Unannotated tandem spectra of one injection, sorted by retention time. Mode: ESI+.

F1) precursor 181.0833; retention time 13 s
102.944 13, 120.953 31, 130.949 10, 138.964 51, 139.965 10,
140.961 9, 143.971 5, 148.960 18, 156.974 100, 157.976 8,
158.972 13, 161.979 6, 165.980 10, 174.985 85, 175.986 8,
176.983 13

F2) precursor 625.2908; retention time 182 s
477.991 5, 540.007 13, 558.018 4, 622.029 100, 623.032 28

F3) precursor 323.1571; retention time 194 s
124.075 20, 136.077 37, 137.079 6, 139.009 5, 164.070 100,
165.076 5, 182.081 10, 204.138 11, 222.150 5

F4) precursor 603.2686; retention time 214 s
227.059 23, 245.070 42, 263.081 59, 264.084 6, 415.165 100,
416.167 20, 417.170 4, 433.176 6

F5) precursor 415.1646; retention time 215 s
189.043 4, 209.049 18, 227.060 66, 228.063 6, 245.070 100,
246.073 7, 263.081 74, 264.086 4, 281.090 5, 415.164 8

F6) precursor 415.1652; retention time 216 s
179.041 5, 183.033 7, 207.067 4, 209.049 26, 209.077 11,
223.094 8, 227.060 53, 245.071 100, 246.073 6, 263.080 67,
267.123 6, 281.092 7, 283.112 4, 343.084 5, 413.223 4

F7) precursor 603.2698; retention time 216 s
107.048 6, 223.098 7, 227.057 32, 229.071 5, 242.109 5,
245.070 57, 253.097 7, 263.081 52, 264.079 6, 283.116 6,
339.084 5, 353.104 5, 355.170 9, 375.146 5, 393.088 5,
415.164 100, 416.164 23, 417.174 7, 419.161 9, 433.177 9,
434.179 6

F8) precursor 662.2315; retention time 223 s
267.103 22, 268.106 4, 295.097 100, 296.101 19, 313.108 11

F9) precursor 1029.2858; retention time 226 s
369.063 22, 370.072 8, 375.084 7, 387.076 100, 388.081 25,
389.084 5, 699.174 98, 700.179 42, 701.183 12

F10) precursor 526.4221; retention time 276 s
86.096 3, 114.094 5, 168.101 2, 189.044 4, 197.079 2,
199.181 11, 200.183 3, 209.078 3, 216.206 3, 231.054 2,
249.115 2, 251.124 2, 255.119 2, 281.141 2, 285.133 2,
297.088 2, 331.086 7, 467.392 4, 468.387 4, 523.294 2,
524.366 2, 524.412 2, 526.422 100

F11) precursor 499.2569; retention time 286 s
123.043 4, 181.083 5, 251.095 5, 269.107 38, 270.109 8,
287.117 56, 288.121 7, 305.128 100, 306.131 15, 323.137 8,
499.261 11

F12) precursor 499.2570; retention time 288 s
109.064 7, 123.043 7, 149.097 12, 179.069 8, 181.082 12,
195.102 10, 197.075 8, 212.159 7, 213.077 7, 235.131 6,
237.111 15, 251.096 9, 253.140 6, 255.122 13, 267.122 12,
269.108 37, 270.109 6, 287.116 79, 295.157 9, 305.129 100,
306.129 13, 323.139 17, 381.191 7, 383.250 6, 386.270 15,
404.277 10, 408.202 6, 497.269 7, 499.262 12

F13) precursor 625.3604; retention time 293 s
477.989 5, 540.006 15, 558.017 4, 622.029 100, 623.032 22

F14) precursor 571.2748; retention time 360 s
123.042 14, 123.078 7, 137.059 17, 164.079 5, 169.089 4,
179.068 5, 179.109 4, 181.085 9, 193.081 5, 195.100 8,
197.077 14, 209.078 7, 211.094 6, 235.142 5, 237.111 14,
239.128 4, 243.053 5, 251.122 4, 253.140 7, 255.123 6,
269.126 4, 279.156 4, 311.151 8, 325.167 5, 369.190 4,
509.259 5, 538.252 5, 541.279 8, 542.285 4, 569.274 100,
569.392 6, 571.274 10

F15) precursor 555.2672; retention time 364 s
121.100 5, 123.040 14, 123.085 7, 125.061 5, 137.058 8,
139.007 10, 139.075 7, 164.076 5, 165.054 5, 167.035 4,
181.081 7, 193.043 5, 193.086 6, 195.060 6, 195.102 9,
197.078 9, 209.079 6, 221.119 6, 223.091 5, 235.131 5,
239.124 8, 251.122 8, 255.117 5, 295.152 6, 308.154 5,
311.154 6, 383.197 8, 395.203 5, 483.272 7, 524.779 6,
527.264 6, 538.378 5, 552.363 5, 553.270 5, 553.365 5,
555.259 100

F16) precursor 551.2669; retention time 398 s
121.065 4, 123.044 6, 123.079 5, 137.055 7, 137.095 4,
151.068 4, 165.057 5, 179.065 7, 181.085 9, 193.083 4,
197.079 12, 205.085 5, 209.077 4, 211.094 4, 235.129 6,
237.110 5, 265.104 7, 277.139 4, 293.101 4, 307.074 4,
309.138 4, 321.237 4, 433.237 4, 549.366 5, 551.267 100

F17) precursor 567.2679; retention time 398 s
121.100 9, 123.041 26, 137.096 9, 181.084 17, 203.139 8,
221.120 8, 223.095 16, 235.130 9, 237.086 10, 279.120 9,
281.136 7, 311.145 11, 337.142 8, 353.159 7, 381.177 7,
450.239 15, 461.267 18, 477.272 8, 495.275 19, 505.225 7,
505.265 9, 506.260 13, 507.234 7, 519.234 12, 523.274 100,
524.274 30, 525.273 8, 539.274 9, 540.194 7, 551.235 8,
565.239 26, 565.315 7, 567.264 47

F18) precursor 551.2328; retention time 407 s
95.051 2, 123.042 5, 123.119 3, 135.079 3, 161.100 3,
177.092 4, 197.080 7, 209.079 3, 237.109 4, 251.091 3,
265.104 3, 267.120 4, 279.120 3, 295.119 3, 307.150 2,
309.126 4, 391.227 3, 479.237 3, 479.273 3, 480.247 3,
487.213 3, 492.209 5, 495.266 3, 521.256 8, 523.232 7,
523.276 6, 524.255 5, 525.270 3, 548.369 3, 548.443 3,
549.275 4, 549.378 4, 551.230 100

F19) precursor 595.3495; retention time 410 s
98.974 5, 101.057 5, 121.104 5, 123.043 13, 133.085 10,
135.081 4, 137.058 10, 175.030 5, 177.123 5, 179.105 5,
188.106 5, 191.104 5, 193.085 7, 197.084 4, 209.080 7,
219.097 5, 221.116 5, 224.103 5, 237.110 9, 247.205 8,
255.155 6, 275.129 5, 293.141 9, 293.180 6, 295.117 9,
295.147 6, 309.126 5, 363.178 8, 367.214 6, 388.215 5,
451.231 8, 551.330 8, 567.865 5, 593.348 14, 593.676 5,
595.349 100

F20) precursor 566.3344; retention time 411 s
89.060 82, 111.079 34, 121.065 43, 123.042 99, 133.086 100,
137.058 62, 177.111 82, 179.103 37, 181.082 70, 193.083 40,
199.097 33, 237.109 53, 251.086 39, 265.110 37, 295.153 44,
301.136 37, 321.163 36, 325.132 43, 363.172 37, 381.189 33,
407.200 47, 439.224 36, 451.225 41, 519.236 36, 523.281 39,
536.647 54, 542.297 36, 563.364 45, 563.992 47, 564.367 35,
564.666 55

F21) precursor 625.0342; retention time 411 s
477.991 6, 540.007 13, 558.019 5, 622.029 100, 623.032 21

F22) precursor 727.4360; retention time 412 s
89.060 2, 102.067 2, 123.041 3, 123.082 2, 133.086 5,
137.058 1, 155.068 1, 165.053 2, 165.090 3, 171.063 1,
177.111 5, 181.082 1, 193.081 1, 197.077 2, 211.092 1,
223.094 3, 237.110 2, 247.210 2, 255.120 2, 267.126 1,
271.115 1, 291.232 4, 295.154 2, 307.150 2, 321.240 1,
325.162 1, 329.159 1, 351.176 1, 363.182 3, 365.203 2,
381.193 2, 399.214 1, 617.354 1, 683.404 2, 725.389 2,
727.435 100

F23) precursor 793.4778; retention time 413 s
89.059 3, 123.042 5, 133.087 5, 157.017 3, 188.101 3,
193.088 2, 193.122 3, 195.104 3, 197.080 3, 209.076 4,
211.100 3, 237.110 3, 253.072 3, 253.104 3, 263.126 2,
271.125 2, 279.158 2, 281.136 2, 283.116 2, 291.238 3,
293.165 2, 327.140 2, 337.152 2, 363.181 3, 401.177 2,
425.221 2, 437.174 3, 451.224 3, 473.240 3, 749.458 2,
790.458 2, 791.396 2, 793.476 100

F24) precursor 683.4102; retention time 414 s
89.060 4, 102.067 2, 113.058 1, 123.042 4, 123.081 1,
133.085 4, 137.059 2, 157.021 1, 163.075 1, 165.090 2,
177.110 2, 181.084 1, 191.108 1, 195.059 1, 209.080 2,
209.114 2, 211.095 1, 225.069 1, 235.129 1, 247.210 3,
269.136 1, 293.175 2, 295.112 1, 311.153 1, 321.205 1,
323.143 2, 351.179 1, 367.174 1, 381.188 1, 407.200 2,
451.222 1, 495.233 2, 680.386 1, 681.333 2, 681.418 2,
683.408 100

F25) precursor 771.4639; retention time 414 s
89.060 3, 97.064 3, 123.044 9, 133.085 13, 137.057 4,
144.077 4, 149.094 4, 163.071 4, 179.068 6, 181.087 3,
193.086 5, 195.064 4, 223.094 6, 237.110 3, 238.114 4,
247.209 5, 248.206 4, 251.123 5, 265.106 4, 267.121 4,
279.124 4, 293.098 3, 295.145 3, 297.161 3, 311.146 3,
329.156 4, 341.159 5, 367.164 5, 369.187 4, 381.187 4,
431.180 5, 465.249 3, 705.432 4, 727.434 5, 769.404 4,
771.462 100

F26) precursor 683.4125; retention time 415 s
97.065 2, 121.063 4, 123.040 6, 123.079 4, 133.087 6,
137.059 6, 149.099 2, 177.090 3, 179.105 3, 181.085 4,
193.083 3, 197.078 4, 209.080 5, 209.118 2, 211.093 4,
221.076 2, 237.112 4, 253.106 3, 255.121 4, 267.117 3,
277.139 2, 292.128 2, 295.145 2, 319.221 2, 329.159 2,
341.158 3, 353.195 2, 381.189 2, 407.205 2, 411.206 2,
423.194 2, 495.260 2, 639.898 2, 680.393 3, 681.350 3,
683.407 100

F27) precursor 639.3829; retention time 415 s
102.068 3, 121.064 4, 123.040 4, 133.086 5, 135.081 2,
177.113 2, 179.070 3, 181.083 3, 193.084 3, 197.082 2,
207.109 2, 209.077 4, 211.093 3, 215.132 2, 221.116 3,
247.205 2, 248.210 2, 263.125 3, 267.125 3, 277.134 3,
285.128 2, 295.154 2, 303.122 2, 307.150 2, 311.149 3,
323.146 4, 329.166 3, 333.157 2, 337.203 2, 367.204 3,
369.195 2, 377.232 2, 407.210 2, 637.298 2, 637.324 3,
639.382 100

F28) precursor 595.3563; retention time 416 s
89.061 3, 123.041 5, 133.083 3, 149.094 4, 163.078 3,
177.086 3, 179.106 4, 181.085 3, 193.081 9, 195.116 3,
209.079 6, 211.095 3, 223.092 4, 237.113 7, 247.207 4,
251.125 5, 267.117 5, 269.138 5, 294.096 3, 295.156 6,
297.128 4, 305.173 4, 307.147 3, 325.159 4, 331.175 4,
349.276 5, 351.179 6, 409.225 4, 451.226 5, 593.307 5,
593.392 4, 593.672 3, 595.354 100

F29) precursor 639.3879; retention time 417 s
99.046 4, 121.067 5, 123.040 12, 137.060 8, 169.051 5,
177.120 4, 179.105 5, 181.085 8, 195.100 5, 197.082 13,
207.096 5, 209.079 8, 223.096 5, 237.111 7, 249.107 5,
253.104 6, 255.121 4, 267.121 6, 279.123 5, 295.113 4,
309.171 5, 311.152 6, 323.149 5, 339.226 6, 353.150 5,
357.228 4, 358.154 4, 369.192 4, 375.238 4, 379.167 4,
381.154 4, 636.365 6, 636.421 6, 637.388 6, 637.439 10,
639.383 100

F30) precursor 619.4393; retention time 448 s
109.100 3, 123.042 8, 181.083 4, 195.100 5, 209.082 3,
223.094 4, 245.939 4, 255.123 4, 268.986 3, 269.935 4,
289.943 4, 311.946 3, 329.961 3, 331.950 8, 351.957 8,
393.971 14, 411.980 3, 413.979 6, 415.974 12, 455.992 14,
457.984 4, 475.998 15, 477.989 23, 540.007 71, 541.005 7,
558.015 25, 619.437 100

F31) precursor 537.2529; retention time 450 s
115.074 7, 121.065 6, 123.043 15, 179.071 6, 181.082 13,
193.082 6, 195.095 10, 197.079 6, 205.085 5, 209.075 8,
219.100 6, 237.105 14, 237.142 6, 251.126 10, 253.103 7,
255.123 6, 265.139 6, 277.138 13, 293.135 6, 307.108 6,
309.135 7, 351.182 7, 464.223 39, 465.224 19, 477.225 6,
509.221 7, 534.390 12, 535.234 28, 535.378 23, 537.255 100

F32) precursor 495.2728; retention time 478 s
109.102 4, 119.084 4, 123.041 13, 137.058 5, 138.063 4,
139.078 7, 153.091 4, 179.069 9, 181.085 5, 193.082 5,
195.101 8, 196.067 5, 205.085 4, 209.081 5, 225.072 5,
235.132 6, 237.106 12, 239.091 4, 253.143 5, 263.126 5,
277.140 5, 277.176 6, 279.127 4, 295.152 4, 307.113 4,
307.148 5, 337.161 5, 349.201 4, 367.179 4, 436.261 9,
441.214 6, 451.213 5, 493.225 7, 493.305 6, 493.370 5,
495.276 100

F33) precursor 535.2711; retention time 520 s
109.101 2, 121.062 4, 123.042 6, 123.082 3, 131.084 2,
137.057 5, 137.094 3, 138.063 2, 163.074 3, 179.069 2,
181.083 6, 183.061 3, 193.082 2, 195.102 4, 197.079 6,
207.101 2, 209.080 5, 237.113 5, 249.111 3, 251.127 3,
255.122 7, 271.113 3, 282.280 3, 291.229 3, 293.140 3,
295.149 5, 307.153 4, 463.285 3, 473.365 4, 475.347 3,
476.261 3, 507.274 6, 533.264 4, 533.375 4, 533.420 3,
535.271 100

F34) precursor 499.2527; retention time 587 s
123.041 100, 123.081 20, 137.058 36, 163.072 31, 165.053 17,
177.089 17, 179.071 21, 179.103 21, 181.084 59, 183.061 21,
193.084 19, 195.101 45, 197.078 29, 207.100 14, 209.079 36,
211.094 13, 221.113 18, 223.093 17, 235.132 26, 237.109 59,
239.090 17, 251.126 21, 253.105 21, 255.120 40, 267.124 12,
269.138 15, 283.122 13, 293.135 22, 295.155 29, 311.147 19,
313.163 14, 367.170 15, 369.193 14, 497.236 19, 497.270 18,
499.255 19

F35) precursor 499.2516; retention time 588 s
123.042 100, 123.081 18, 137.057 58, 139.073 17, 163.074 26,
177.091 24, 179.068 20, 179.105 22, 181.083 77, 183.064 17,
193.083 27, 195.101 56, 197.077 28, 197.114 15, 209.078 35,
211.094 20, 221.113 20, 223.093 25, 235.131 37, 237.109 75,
239.091 19, 251.127 25, 253.105 22, 253.139 23, 255.122 45,
267.120 31, 283.117 18, 293.138 20, 293.176 15, 295.151 42,
297.130 16, 309.170 27, 311.146 22, 369.191 21, 497.281 25,
499.254 25

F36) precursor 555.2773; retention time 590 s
97.064 15, 121.062 29, 123.041 100, 137.057 54, 165.055 18,
177.089 14, 179.066 28, 179.104 18, 181.084 46, 183.063 24,
193.086 30, 195.100 49, 197.078 24, 209.079 35, 221.115 19,
223.095 25, 235.130 42, 237.109 50, 239.090 21, 251.124 22,
253.143 21, 255.119 28, 265.104 17, 267.118 26, 277.141 19,
279.121 15, 293.141 18, 295.150 33, 297.136 19, 309.133 22,
309.170 18, 311.147 15, 323.148 14, 552.631 19, 553.288 27,
555.283 15

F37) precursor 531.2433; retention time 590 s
121.063 13, 123.042 50, 137.057 29, 138.065 6, 153.055 5,
163.073 8, 165.052 12, 165.087 6, 179.069 14, 179.103 5,
181.083 18, 183.065 10, 193.083 11, 195.100 16, 197.080 20,
209.080 22, 211.096 14, 221.116 5, 223.097 9, 237.111 18,
251.087 5, 251.127 8, 253.104 10, 253.142 7, 255.122 32,
267.119 6, 269.137 11, 271.115 18, 283.119 9, 285.131 6,
295.152 6, 325.161 5, 329.160 9, 339.173 7, 529.264 13,
529.459 100

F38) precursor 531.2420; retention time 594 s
109.103 7, 122.070 8, 123.042 71, 137.057 38, 139.073 13,
151.075 8, 163.074 8, 177.088 8, 179.068 19, 181.083 29,
193.085 15, 195.099 25, 197.077 38, 198.082 8, 209.079 14,
211.096 27, 223.095 12, 225.072 7, 235.095 7, 237.109 17,
239.089 10, 251.126 8, 253.103 8, 253.138 8, 255.120 14,
267.121 19, 269.135 9, 271.115 14, 283.118 9, 325.162 9,
329.157 18, 528.447 8, 529.262 12, 529.349 8, 529.458 100,
531.239 7

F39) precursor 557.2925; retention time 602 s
123.041 100, 123.080 13, 135.076 13, 137.057 42, 177.089 18,
179.070 15, 179.105 14, 181.082 67, 183.064 17, 193.086 20,
195.099 45, 197.078 34, 209.079 25, 209.116 14, 211.096 18,
221.114 33, 223.092 20, 235.132 27, 237.110 36, 239.093 16,
251.124 17, 253.104 18, 253.141 16, 255.119 42, 267.118 13,
281.137 15, 283.115 13, 295.150 41, 309.128 13, 311.149 27,
313.161 17, 367.174 13, 367.205 15, 555.279 29, 555.317 19,
557.295 23

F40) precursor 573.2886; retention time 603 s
123.042 100, 124.045 12, 124.086 13, 137.059 48, 139.074 17,
165.050 16, 177.088 18, 179.066 22, 181.084 29, 183.062 22,
193.083 27, 195.099 42, 197.079 32, 209.079 30, 211.094 26,
223.093 28, 237.110 44, 239.089 12, 251.127 20, 253.106 12,
253.141 22, 255.121 46, 267.121 31, 269.138 23, 271.116 13,
293.138 17, 295.154 17, 311.145 29, 313.165 21, 323.148 20,
325.161 11, 329.160 35, 443.224 18, 571.302 18, 571.468 16,
573.283 27

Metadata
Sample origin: Ceratotherium simum simum
Mass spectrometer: maXis
Preparation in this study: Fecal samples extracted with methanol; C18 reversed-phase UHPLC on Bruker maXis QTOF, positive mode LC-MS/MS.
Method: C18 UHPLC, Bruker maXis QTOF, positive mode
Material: feces
Extract: methanol
Title: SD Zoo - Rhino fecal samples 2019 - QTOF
